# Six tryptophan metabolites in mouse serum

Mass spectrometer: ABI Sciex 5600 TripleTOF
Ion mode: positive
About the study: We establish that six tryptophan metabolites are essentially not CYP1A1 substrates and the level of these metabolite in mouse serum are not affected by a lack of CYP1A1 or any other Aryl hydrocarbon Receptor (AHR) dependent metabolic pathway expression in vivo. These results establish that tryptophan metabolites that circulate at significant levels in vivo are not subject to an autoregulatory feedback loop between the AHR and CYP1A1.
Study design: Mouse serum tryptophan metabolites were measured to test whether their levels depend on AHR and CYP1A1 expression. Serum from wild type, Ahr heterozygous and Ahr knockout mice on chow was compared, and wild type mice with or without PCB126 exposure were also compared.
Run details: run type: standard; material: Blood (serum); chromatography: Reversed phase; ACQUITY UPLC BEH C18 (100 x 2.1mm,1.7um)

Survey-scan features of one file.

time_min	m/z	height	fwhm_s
18.89	338.1699	1.3e3	31
18.89	802.5961	1.2e3	19
18.93	756.1654	7.7e3	19
18.93	794.5933	7.5e3	33
18.93	774.5589	5.0e3	24
18.93	771.0649	4.9e3	17
18.93	848.5286	4.5e3	21
18.93	819.5898	4.3e3	33
18.93	408.7421	1.9e3	14
18.93	771.6162	1.8e3	17
18.93	764.5190	1.8e3	24
18.93	785.6516	1.7e3	26
18.97	399.2629	1.0e4	43
18.97	794.6043	4.3e3	24
18.97	800.5728	4.1e3	24
18.97	764.5958	3.5e3	29
18.97	756.5526	2.9e3	12
18.97	766.5621	2.7e3	10
18.97	748.5815	2.3e3	19
18.97	791.0596	1.6e3	19
19.01	771.5699	7.8e3	33
19.01	778.0459	7.1e3	29
19.01	788.6021	4.4e3	40
19.01	789.5491	3.7e3	14
19.01	411.7693	3.5e3	21
19.01	750.5431	3.0e3	21
19.01	748.5281	2.8e3	19
19.01	792.5468	2.3e3	21
19.01	797.5845	2.0e3	21
19.01	820.5313	1.4e3	19
19.01	809.6610	1.3e3	19
19.05	818.5894	8.0e3	14
19.05	781.0531	5.7e3	14
19.05	782.0664	5.2e3	14
19.05	391.7758	4.8e3	50
19.05	788.0408	3.7e3	24
19.05	802.5877	2.5e3	12
19.05	772.0690	2.3e3	10
19.05	749.5278	2.2e3	40
19.05	822.5312	1.5e3	19
19.05	403.7772	1.5e3	12
19.09	398.7614	1.6e4	97
19.09	746.5677	8.6e3	81
19.09	779.5531	4.3e3	26
19.09	798.6024	4.1e3	24
19.09	791.5533	3.2e3	36
19.09	736.5739	2.4e3	17
19.09	792.5858	2.3e3	19
19.09	812.6104	2.1e3	24
19.09	724.5277	1.6e3	21
19.09	804.5548	1.6e3	10
19.09	809.6475	1.5e3	38
19.13	390.7727	7.1e3	107
19.13	794.5618	4.7e3	24
19.13	856.5816	3.0e3	14
19.13	758.1779	2.9e3	10
19.13	794.0568	1.7e3	24
19.13	858.6016	1.5e3	19
19.13	783.0597	1.4e3	24
19.17	406.7492	3.3e3	62
19.17	840.5121	2.5e3	14
19.17	771.0552	1.9e3	19
19.17	751.5497	1.9e3	14
19.17	804.0418	1.4e3	12
19.21	392.2793	2.2e3	43
19.21	881.4792	2.1e3	19
19.21	858.4974	1.7e3	14
19.21	838.5030	1.7e3	17
19.21	412.2727	1.7e3	19
19.25	496.3376	1.2e3	14
19.52	131.9291	4.5e3	26
19.56	241.8834	6.4e3	17
19.60	358.8110	1.3e3	17
19.68	122.9635	1.5e4	29
19.68	81.9371	3.1e3	29
19.68	277.8600	1.8e3	21
19.68	77.9985	1.3e3	24
19.72	246.8621	4.6e3	19
19.72	287.8886	2.7e3	19
19.72	109.9434	1.4e3	24
